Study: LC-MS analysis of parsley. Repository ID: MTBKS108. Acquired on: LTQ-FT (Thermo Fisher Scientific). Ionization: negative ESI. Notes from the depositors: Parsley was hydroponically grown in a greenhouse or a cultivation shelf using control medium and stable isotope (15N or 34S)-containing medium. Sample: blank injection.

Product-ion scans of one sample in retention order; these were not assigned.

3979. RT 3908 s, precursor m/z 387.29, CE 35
> 50 %: 343.01, 341.20. 20–50 %: 371.38, 369.30. 5–20 %: 367.01, 357.14, 351.42, 329.17, 327.54, 325.34, 298.96, 297.35, 283.49, 279.46, 237.31. ≤ 5 %: 307.15, 275.12.

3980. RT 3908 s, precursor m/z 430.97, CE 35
> 50 %: 412.66, 281.05, 169.12. 20–50 %: 413.38, 401.57, 387.13, 385.87, 384.91, 312.62. 5–20 %: 416.98, 409.77, 407.29, 400.15, 394.09, 388.11, 357.42, 347.09, 311.12, 288.39, 253.46, 240.10, 238.17.

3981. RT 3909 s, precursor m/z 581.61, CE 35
> 50 %: 537.14. 20–50 %: 576.85, 571.82, 563.26, 562.11, 542.08, 534.63, 485.10, 433.25, 395.28, 305.17, 281.00, 269.24, 213.50. 5–20 %: 551.26, 535.34, 519.70, 486.01, 409.42, 392.81, 380.96, 255.04.

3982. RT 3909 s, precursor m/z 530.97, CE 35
> 50 %: 331.07, 280.97. 20–50 %: 522.54, 512.53, 494.25, 443.30, 434.21. 5–20 %: 530.99, 513.43, 502.53, 495.46, 487.30, 484.26, 474.47, 472.52, 466.02, 440.17, 403.18, 395.42, 383.41, 342.93, 168.82.

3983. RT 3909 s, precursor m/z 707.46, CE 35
> 50 %: 279.41, 277.24. 20–50 %: 689.18, 661.19, 647.55. 5–20 %: 687.94, 687.23, 667.39, 662.98, 661.85, 624.39, 621.97, 603.10, 476.11, 447.30, 445.29, 409.65, 375.01, 304.70, 297.39. ≤ 5 %: 603.81, 394.01.

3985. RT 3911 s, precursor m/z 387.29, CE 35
> 50 %: 369.34, 343.33, 341.06, 327.25. 20–50 %: 371.36, 370.13, 351.32, 342.39, 185.18. 5–20 %: 379.02, 372.09, 367.28, 366.65, 344.24, 328.81, 312.82, 303.16, 293.55, 283.50, 271.19, 199.01, 171.09.

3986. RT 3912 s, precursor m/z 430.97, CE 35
> 50 %: 413.17, 412.19, 385.35. 20–50 %: 427.20, 421.41, 415.20, 414.28, 411.01, 402.89, 395.29, 384.29, 371.21, 356.13, 345.17, 281.04, 168.90. 5–20 %: 400.23, 392.29, 386.88, 343.27, 334.06, 187.10.

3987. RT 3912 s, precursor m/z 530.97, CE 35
> 50 %: 512.35, 331.15. 20–50 %: 521.33, 515.19, 471.23, 445.45, 381.07, 280.73, 269.02, 168.93. 5–20 %: 513.48, 485.45, 484.27, 417.33, 380.43, 372.22, 358.49, 343.51, 341.17, 262.18, 219.18, 217.00.

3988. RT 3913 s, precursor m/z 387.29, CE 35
> 50 %: 371.01, 369.89. 20–50 %: 373.27, 344.32, 342.02. 5–20 %: 372.47, 371.62, 360.80, 350.06, 345.13, 318.29, 314.33, 298.14, 292.97, 289.35, 288.06, 280.71, 259.37, 199.14, 186.14. ≤ 5 %: 368.17, 341.01.

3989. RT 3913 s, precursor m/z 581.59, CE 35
> 50 %: 563.28, 545.15, 537.04, 534.83, 281.16. 20–50 %: 501.05, 381.25, 331.02, 267.01. 5–20 %: 581.87, 573.37, 558.52, 521.35, 519.39, 509.28, 506.81, 485.70, 468.97, 425.34, 403.33, 268.94, 259.12.

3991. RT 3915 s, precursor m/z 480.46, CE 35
> 50 %: 281.00. 20–50 %: 463.21, 462.20, 444.37, 435.93, 434.16, 411.50, 219.07, 169.02. 5–20 %: 471.69, 461.25, 445.15, 437.33, 434.99, 419.66, 418.90, 412.78, 407.45, 390.89, 296.98, 259.23, 181.15.

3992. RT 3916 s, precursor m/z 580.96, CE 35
> 50 %: 562.21, 561.27, 553.95, 537.18, 485.32. 20–50 %: 563.75, 563.09, 548.37, 544.97, 535.43, 534.31, 502.87, 433.23, 427.28, 381.11, 360.54, 331.23, 319.19, 280.99, 221.77. 5–20 %: 523.29, 255.55.

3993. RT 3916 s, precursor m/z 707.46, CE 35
> 50 %: 279.25. 20–50 %: 660.81, 277.33. 5–20 %: 689.61, 686.98, 663.29, 662.05, 644.25, 643.19, 595.02, 459.20, 447.18, 445.31, 317.03, 306.24, 233.33. ≤ 5 %: 702.59, 671.22, 669.27, 402.65, 380.40, 275.20.

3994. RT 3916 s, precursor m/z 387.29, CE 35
> 50 %: 371.10, 369.99. 20–50 %: 344.26, 342.11, 289.08. 5–20 %: 373.32, 365.64, 358.53, 345.39, 343.34, 329.70, 328.29, 314.10, 308.21, 301.09, 272.93, 195.29. ≤ 5 %: 360.76, 341.01, 316.52.

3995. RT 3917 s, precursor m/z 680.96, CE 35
> 50 %: 636.74, 612.72, 441.34, 331.31. 20–50 %: 666.04, 662.21, 657.12, 649.01, 635.28, 634.56, 600.53, 596.34, 588.23, 584.71, 572.20, 500.97. 5–20 %: 648.30, 623.17, 547.55, 380.99, 281.09, 279.04.

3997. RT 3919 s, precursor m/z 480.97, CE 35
> 50 %: 463.38, 427.34, 331.11, 281.12. 20–50 %: 462.47, 458.63, 437.31, 435.17, 434.00, 414.92, 413.08, 399.04, 368.17, 366.32, 351.19, 283.06. 5–20 %: 444.88, 442.29, 429.47, 397.50, 259.16, 245.42.

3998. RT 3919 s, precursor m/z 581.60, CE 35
> 50 %: 563.69, 562.36. 20–50 %: 554.59, 545.20, 541.02, 537.12, 535.47, 520.94, 509.19, 501.16, 497.01, 494.35, 486.36, 485.50, 430.99, 415.14, 407.54, 313.23, 216.01, 187.24. 5–20 %: 513.72, 455.06.

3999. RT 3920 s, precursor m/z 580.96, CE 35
> 50 %: 537.41, 536.54, 534.62, 484.24, 359.22, 331.15. 20–50 %: 563.11, 560.16, 541.38, 535.57, 528.42, 513.22, 501.18, 482.92, 446.41, 413.57, 400.00, 375.19, 310.25, 280.96, 229.15. 5–20 %: 216.88.

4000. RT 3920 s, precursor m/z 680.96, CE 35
> 50 %: 663.48, 661.31, 614.73, 599.66, 539.61. 20–50 %: 644.98, 637.58, 636.20, 634.56, 625.77, 612.28, 563.30, 508.29, 381.05, 328.98, 282.29, 281.03. 5–20 %: 617.17, 525.24, 511.06, 446.90, 330.94.

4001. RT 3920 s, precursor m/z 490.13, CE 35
> 50 %: 454.28. 5–20 %: 444.35, 443.47, 422.05. ≤ 5 %: 472.07, 452.20, 445.90, 430.31.

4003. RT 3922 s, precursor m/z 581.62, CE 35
> 50 %: 564.06. 20–50 %: 535.04, 521.28, 517.42, 501.34, 280.99. 5–20 %: 563.02, 545.38, 543.66, 542.21, 535.89, 524.39, 523.23, 518.17, 511.09, 466.93, 461.92, 434.12, 380.98, 357.10, 268.78, 199.18.

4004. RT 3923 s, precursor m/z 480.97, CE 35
> 50 %: 445.12, 281.06, 169.08. 20–50 %: 463.37, 462.62, 437.22, 435.27, 419.20, 366.18, 351.02, 331.17, 329.03, 250.91, 245.07. 5–20 %: 454.26, 434.38, 433.32, 421.73, 363.23, 257.44, 253.21, 231.15.

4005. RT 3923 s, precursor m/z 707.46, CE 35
> 50 %: 279.36, 277.20. 20–50 %: 687.16, 622.45. 5–20 %: 691.86, 689.63, 679.10, 669.04, 666.93, 661.17, 644.32, 625.73, 597.49, 551.29, 545.24, 530.47, 445.24. ≤ 5 %: 689.00, 664.84, 447.32, 425.11, 411.19.

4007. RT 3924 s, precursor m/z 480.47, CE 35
> 50 %: 462.32, 281.09, 169.04. 20–50 %: 463.29, 444.25, 437.15, 434.16, 426.24, 366.90, 345.73, 331.13. 5–20 %: 465.43, 461.34, 451.34, 445.33, 440.86, 432.18, 419.32, 412.89, 396.19, 310.08, 219.17.

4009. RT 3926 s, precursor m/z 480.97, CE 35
> 50 %: 463.27, 331.10, 280.96. 20–50 %: 436.59, 435.10, 434.48, 360.97, 311.51, 286.17, 249.30, 219.02. 5–20 %: 462.21, 452.78, 451.03, 445.11, 430.58, 396.87, 369.08, 317.29, 253.26, 245.21, 168.99.

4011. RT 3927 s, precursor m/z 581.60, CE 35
> 50 %: 563.80, 534.75. 20–50 %: 549.49, 536.25, 514.37, 485.11, 465.35, 393.24, 381.09, 351.47, 331.21, 280.99. 5–20 %: 559.19, 538.04, 517.41, 510.18, 495.51, 412.33, 236.02, 232.18, 203.94, 191.11.

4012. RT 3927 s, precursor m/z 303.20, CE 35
> 50 %: 285.31.

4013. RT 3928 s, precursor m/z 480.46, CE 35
> 50 %: 331.08, 281.12. 20–50 %: 462.18, 461.08, 444.35, 413.10, 293.90, 168.92. 5–20 %: 437.02, 436.33, 434.08, 422.44, 412.34, 400.96, 373.50, 355.41, 337.35, 325.30, 318.01, 287.19, 223.92, 219.12.

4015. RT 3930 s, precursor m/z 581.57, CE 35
> 50 %: 563.42, 562.21, 553.54, 537.17, 535.22, 485.54. 20–50 %: 573.13, 560.94, 541.15, 523.36, 522.10, 431.26, 380.98, 361.28, 331.16, 273.15, 168.95. 5–20 %: 497.31, 489.56, 453.29, 382.06, 344.99.

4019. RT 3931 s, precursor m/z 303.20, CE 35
> 50 %: 285.24.
